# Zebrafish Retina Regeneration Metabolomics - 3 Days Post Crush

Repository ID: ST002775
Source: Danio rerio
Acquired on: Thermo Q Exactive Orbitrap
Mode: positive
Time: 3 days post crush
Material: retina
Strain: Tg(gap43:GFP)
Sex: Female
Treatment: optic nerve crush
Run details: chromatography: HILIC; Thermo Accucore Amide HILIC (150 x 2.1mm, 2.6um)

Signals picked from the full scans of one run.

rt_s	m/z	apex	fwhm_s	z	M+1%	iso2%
277	485.358	1.6e6	3	-	-	-
277	434.780	1.4e6	6	2	44	-
277	362.759	6.0e5	6	-	-	-
277	132.077	5.8e5	6	-	-	-
277	420.178	4.8e5	4	-	-	-
277	373.993	4.7e5	3	-	-	-
277	242.007	4.2e5	5	-	-	-
277	220.025	4.1e5	7	-	-	-
277	181.134	3.2e5	12	-	-	-
277	82.945	2.9e5	8	-	-	-
277	147.076	2.8e5	6	-	-	-
277	252.073	2.2e5	9	-	-	-
277	249.061	2.2e5	6	-	-	-
277	158.154	2.2e5	52	-	-	-
277	592.288	1.4e5	7	-	-	-
278	260.075	2.4e6	4	-	-	-
278	130.159	9.5e5	42	-	-	-
278	276.049	6.9e5	4	-	-	-
278	97.074	5.1e5	5	-	-	-
278	120.066	4.9e5	28	-	-	-
278	399.257	4.6e5	5	3	69	-
278	238.114	4.2e5	4	-	-	-
278	134.118	3.9e5	8	-	-	-
278	172.087	3.5e5	4	-	-	-
278	134.071	3.2e5	5	-	-	-
278	244.154	3.0e5	9	-	-	-
278	162.076	3.0e5	41	-	-	-
278	172.095	3.0e5	8	-	-	-
278	404.263	2.9e5	6	-	-	-
278	648.314	2.5e5	16	-	-	-
278	536.189	1.7e5	7	-	-	-
278	155.070	1.6e5	8	-	-	-
278	128.071	1.6e5	8	-	-	-
278	262.140	1.6e5	4	-	-	-
278	153.091	1.5e5	37	-	-	-
279	79.022	2.8e6	47	-	-	-
279	172.102	2.3e6	8	-	-	-
279	256.850	2.1e6	5	3	43	-
279	452.168	1.3e6	9	1	19	-
279	172.100	8.7e5	9	-	-	-
279	406.785	6.7e5	4	-	-	-
279	106.087	6.5e5	6	-	-	-
279	172.099	4.4e5	9	-	-	-
279	664.309	3.9e5	13	1	30	-
279	186.112	3.6e5	8	-	-	-
279	172.117	3.5e5	8	-	-	-
279	240.027	3.4e5	6	-	-	-
279	480.163	3.3e5	12	-	-	-
279	209.092	3.3e5	8	-	-	-
279	193.085	3.2e5	8	-	-	-
279	479.309	2.9e5	4	-	-	-
279	680.303	2.3e5	10	-	-	-
279	211.996	2.0e5	7	-	-	-
279	360.171	1.9e5	15	-	-	-
279	198.087	1.8e5	18	-	-	-
280	262.177	2.9e6	4	1	12	-
280	351.243	2.6e6	4	3	76	-
280	174.039	1.6e6	8	-	-	-
280	334.478	1.2e6	3	-	-	-
280	526.361	9.5e5	5	2	59	-
280	380.146	9.2e5	4	-	-	-
280	218.046	7.6e5	6	-	-	-
280	291.070	5.2e5	5	-	-	-
280	172.046	4.5e5	10	-	-	-
280	257.092	4.5e5	5	-	-	-
280	190.012	4.2e5	9	-	-	-
280	202.033	3.7e5	9	-	-	-
280	196.108	3.4e5	6	-	-	-
280	151.098	2.9e5	5	-	-	-
280	126.086	2.5e5	9	-	-	-
280	139.052	2.4e5	6	-	-	-
280	307.044	2.1e5	8	-	-	-
280	211.119	2.0e5	5	-	-	-
280	319.284	2.0e5	73	-	-	-
280	171.097	1.9e5	9	-	-	-
280	160.004	1.8e5	6	-	-	-
280	111.091	1.6e5	13	-	-	-
280	78.034	1.5e5	6	-	-	-
280	331.002	1.5e5	19	-	-	-
280	392.184	1.4e5	8	-	-	-
280	789.560	1.4e5	13	-	-	-
281	113.070	2.1e6	8	-	-	-
281	445.636	2.1e6	4	3	68	-
281	149.060	1.8e6	10	1	14	14
281	126.103	1.7e6	6	1	16	-
281	367.163	9.8e5	6	-	-	-
281	650.330	8.7e5	7	1	37	-
281	154.076	7.2e5	6	-	-	-
281	83.059	6.9e5	8	-	-	-
281	405.524	6.6e5	4	-	-	-
281	264.170	4.6e5	5	-	-	-
281	110.082	3.7e5	7	-	-	-
281	85.075	3.6e5	8	-	-	-
281	510.210	2.9e5	7	-	-	-
281	126.097	2.5e5	5	-	-	-
281	178.097	2.3e5	7	-	-	-
281	82.056	2.2e5	7	-	-	-
281	74.024	2.1e5	12	-	-	-
281	142.948	2.1e5	8	-	-	-
281	460.311	2.1e5	7	-	-	-
281	107.049	2.0e5	6	-	-	-
281	206.147	1.5e5	44	-	-	-
282	173.103	2.1e6	9	-	-	-
282	408.178	1.7e6	4	-	-	-
282	126.099	1.5e6	4	-	-	-
282	250.084	9.8e5	6	-	-	-
282	170.100	9.4e5	8	-	-	-
282	131.049	7.8e5	9	-	-	-
282	103.055	7.0e5	8	-	-	-
282	196.106	5.8e5	7	-	-	-
282	166.090	5.8e5	7	-	-	-
282	108.071	5.6e5	7	-	-	-
282	470.178	3.4e5	9	-	-	-
282	332.110	3.4e5	6	-	-	-
282	552.251	3.4e5	7	-	-	-
282	136.066	3.3e5	6	-	-	-
282	136.087	3.1e5	12	-	-	-
282	262.050	3.1e5	5	-	-	-
282	506.214	2.8e5	6	-	-	-
282	279.127	2.8e5	4	-	-	-
282	235.169	2.3e5	30	-	-	-
282	323.155	2.3e5	5	-	-	-
282	149.977	2.0e5	51	-	-	-
282	91.055	2.0e5	21	-	-	-
282	77.039	1.9e5	5	-	-	-
282	111.056	1.8e5	9	-	-	-
282	108.067	1.7e5	4	-	-	-
282	678.288	1.7e5	13	-	-	-
282	297.082	1.6e5	15	-	-	-
282	91.866	1.4e5	6	-	-	-
282	322.153	1.4e5	8	-	-	-
283	216.070	2.5e6	10	-	-	-
283	258.062	5.5e5	8	-	-	-
283	145.134	4.4e5	8	-	-	-
283	154.096	4.2e5	9	-	-	-
283	409.151	4.2e5	8	-	-	-
283	205.086	3.7e5	45	-	-	-
283	124.094	3.6e5	7	-	-	-
283	146.165	3.5e5	9	-	-	-
283	210.050	3.1e5	9	-	-	-
283	492.199	2.8e5	6	-	-	-
283	215.067	2.0e5	12	-	-	-
283	220.178	1.7e5	16	-	-	-
283	195.092	1.4e5	6	-	-	-
283	546.231	1.4e5	5	-	-	-
284	538.205	7.3e5	4	-	-	-
284	245.059	5.3e5	5	-	-	-
284	173.081	4.4e5	71	-	-	-
284	172.119	3.2e5	7	-	-	-
284	151.096	2.9e5	54	-	-	-
284	293.106	2.6e5	6	-	-	-
284	381.152	2.5e5	8	-	-	-
284	172.169	2.4e5	6	-	-	-
284	172.087	2.0e5	5	-	-	-
284	213.133	1.5e5	7	-	-	-
284	480.199	1.4e5	5	-	-	-
284	304.212	1.4e5	5	-	-	-
285	145.108	1.3e6	8	-	-	-
285	170.092	1.2e6	10	-	-	-
285	245.090	4.1e5	5	-	-	-
285	395.142	3.1e5	7	-	-	-
285	216.098	2.7e5	8	-	-	-
285	115.087	1.8e5	7	-	-	-
285	86.061	1.8e5	3	-	-	-
285	398.193	1.5e5	6	-	-	-
285	417.124	1.4e5	6	-	-	-
286	282.048	1.8e6	6	1	12	6
286	122.071	1.6e6	5	-	-	-
286	509.160	1.4e6	5	1	23	-
286	170.063	7.8e5	6	-	-	-
286	113.048	5.4e5	7	-	-	-
286	130.050	3.2e5	7	-	-	-
286	181.145	2.1e5	4	-	-	-
286	454.183	2.0e5	21	-	-	-
286	349.139	2.0e5	4	-	-	-
286	177.055	1.8e5	71	-	-	-
286	402.233	1.7e5	4	-	-	-
286	310.135	1.6e5	5	-	-	-
287	143.118	3.1e6	7	1	6	-
287	250.093	2.9e6	8	1	11	-
287	126.092	1.6e6	6	-	-	-
287	231.170	9.7e5	7	1	10	-
287	102.092	6.5e5	16	-	-	-
287	314.181	6.1e5	6	-	-	-
287	351.131	4.5e5	4	-	-	-
287	267.137	3.4e5	6	-	-	-
287	150.128	3.3e5	32	-	-	-
287	117.139	3.2e5	62	-	-	-
287	111.092	2.9e5	30	-	-	-
287	297.154	2.3e5	7	-	-	-
287	358.207	2.0e5	6	-	-	-
287	220.064	1.9e5	7	-	-	-
287	288.130	1.7e5	6	-	-	-
287	131.118	1.7e5	8	-	-	-
287	256.059	1.6e5	10	-	-	-
287	393.178	1.5e5	6	-	-	-
287	324.033	1.4e5	4	-	-	-
289	293.143	1.3e6	6	1	15	-
289	172.079	4.1e5	6	-	-	-
289	327.148	3.3e5	9	-	-	-
